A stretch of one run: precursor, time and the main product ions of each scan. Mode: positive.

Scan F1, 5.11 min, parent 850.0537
Big peaks (over 30%):
808.0073; 848.3363
Mid-size peaks (10 to 30%):
617.3676; 675.9745; 411.9511; 515.9659; 400.9450; 202.1723; 809.0392; 451.9444; 489.9675; 121.9945; 434.1118; 554.8701; 696.0102; 687.1746; 719.9189; 736.0125; 245.9342; 583.9380; 382.9235; 688.8190

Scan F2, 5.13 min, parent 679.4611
Big peaks (over 30%):
679.4586
Small peaks (up to 10%):
437.1860; 155.9719; 446.3976; 647.9732; 398.4343; 527.7416; 600.7025; 439.1955; 449.9580; 677.8311; 654.9786; 331.8745; 514.7551; 513.6809; 265.0959; 528.8578; 677.3648; 422.3207; 438.2103; 140.9723; 603.8823

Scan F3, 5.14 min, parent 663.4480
Big peaks (over 30%):
495.2552; 383.1444; 439.2206; 230.1498; 559.4695; 327.0643; 362.2909; 409.1807; 627.3328; 255.0278; 551.3235; 136.1091; 607.3976; 437.1860; 474.0670; 605.3260; 203.0874; 513.9832; 275.1278; 411.0428; 461.7927; 528.4460

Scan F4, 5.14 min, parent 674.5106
Big peaks (over 30%):
492.7780; 338.3195; 171.1121; 442.7048; 447.9044; 204.1013; 391.2681; 263.1681; 477.9794; 278.8610; 441.2863; 232.1772; 512.4412; 139.0412; 486.8095; 315.1156; 500.8206; 418.2201; 587.6136; 178.1872; 416.0088; 547.4176

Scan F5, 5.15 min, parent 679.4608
Big peaks (over 30%):
679.4582
Small peaks (up to 10%):
131.0009; 472.6686; 362.2229; 567.1887; 123.0344; 428.0872; 384.1321; 251.1934; 351.7839; 629.2639; 660.3383; 565.3179; 603.3937; 668.3152; 677.0286; 302.1825; 386.3236; 439.8245; 499.5657; 585.3438; 675.7811

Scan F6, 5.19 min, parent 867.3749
Big peaks (over 30%):
453.1667; 454.1711
Mid-size peaks (10 to 30%):
437.1907; 455.1674; 456.1630
Small peaks (up to 10%):
438.2203; 472.4092; 436.9160; 312.9187; 438.2069; 450.9301; 391.7963; 265.1286; 453.7379; 356.9394; 429.1339; 614.6860; 274.8410; 463.3770; 710.8966; 435.7810; 218.1544

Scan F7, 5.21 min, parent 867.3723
Big peaks (over 30%):
453.1674; 454.1710
Mid-size peaks (10 to 30%):
455.1691; 456.1752
Small peaks (up to 10%):
437.1935; 342.7198; 300.7175; 361.8444; 523.7673; 258.0437; 287.8093; 453.4941; 149.1579; 265.9557; 273.7598; 295.0086; 341.0049; 452.1481; 531.0164; 430.8012; 451.2894; 296.7649

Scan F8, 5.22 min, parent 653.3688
Big peaks (over 30%):
437.1896; 438.1916
Mid-size peaks (10 to 30%):
437.0562; 296.9021; 582.7178; 264.9450; 534.0017; 190.0662; 452.8255; 523.7582; 436.2257; 438.2400; 490.7570; 439.1967; 416.2448; 297.0392; 128.9498; 377.1777; 331.2298; 618.0164; 621.3409; 393.9621

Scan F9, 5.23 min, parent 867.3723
Big peaks (over 30%):
453.1662
Mid-size peaks (10 to 30%):
455.1653; 636.5895; 453.4948
Small peaks (up to 10%):
376.4629; 437.2034; 692.8007; 363.0303; 501.8015; 330.9147; 391.3630; 210.9075; 458.1819; 710.1113; 456.1633; 470.8012; 512.1308; 456.9403; 648.1410; 673.9406; 437.1920; 322.9151

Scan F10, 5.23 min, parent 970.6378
Big peaks (over 30%):
337.2471; 412.2796; 469.3059; 488.3186; 394.2777; 413.2875; 487.3127; 159.1197; 917.6201; 524.3386; 133.0638; 935.6076; 158.9643; 523.3285
Mid-size peaks (10 to 30%):
879.4811; 916.6174; 313.1511; 768.7231; 213.1652; 431.3053; 199.1474; 140.0688

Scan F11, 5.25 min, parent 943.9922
Big peaks (over 30%):
943.9791; 259.1223; 495.9160; 356.8304; 657.9421; 745.1562; 787.2258; 429.2412; 435.8351; 726.1869; 453.0373; 677.9044; 459.0174; 679.9166
Mid-size peaks (10 to 30%):
716.0002; 503.7250; 560.7891; 685.4326; 349.0011; 749.7487; 792.2428; 635.0590

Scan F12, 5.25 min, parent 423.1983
Big peaks (over 30%):
423.1960
Mid-size peaks (10 to 30%):
105.9354; 283.1485; 374.1148; 221.1306; 62.9071; 313.1934; 202.8892; 142.9787; 265.1125; 272.0534; 218.9901; 310.8871; 345.2040; 141.9738; 263.1167; 314.1663; 325.2621; 326.1493; 362.1739; 332.2267; 218.8723

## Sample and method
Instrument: maXis
Preparation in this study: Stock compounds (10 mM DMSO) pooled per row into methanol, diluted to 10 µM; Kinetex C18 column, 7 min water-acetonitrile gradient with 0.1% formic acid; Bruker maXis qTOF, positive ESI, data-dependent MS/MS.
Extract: methanol
Run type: standard
Dose: 10 µM
Study: NIH Pharmacologically Active Library
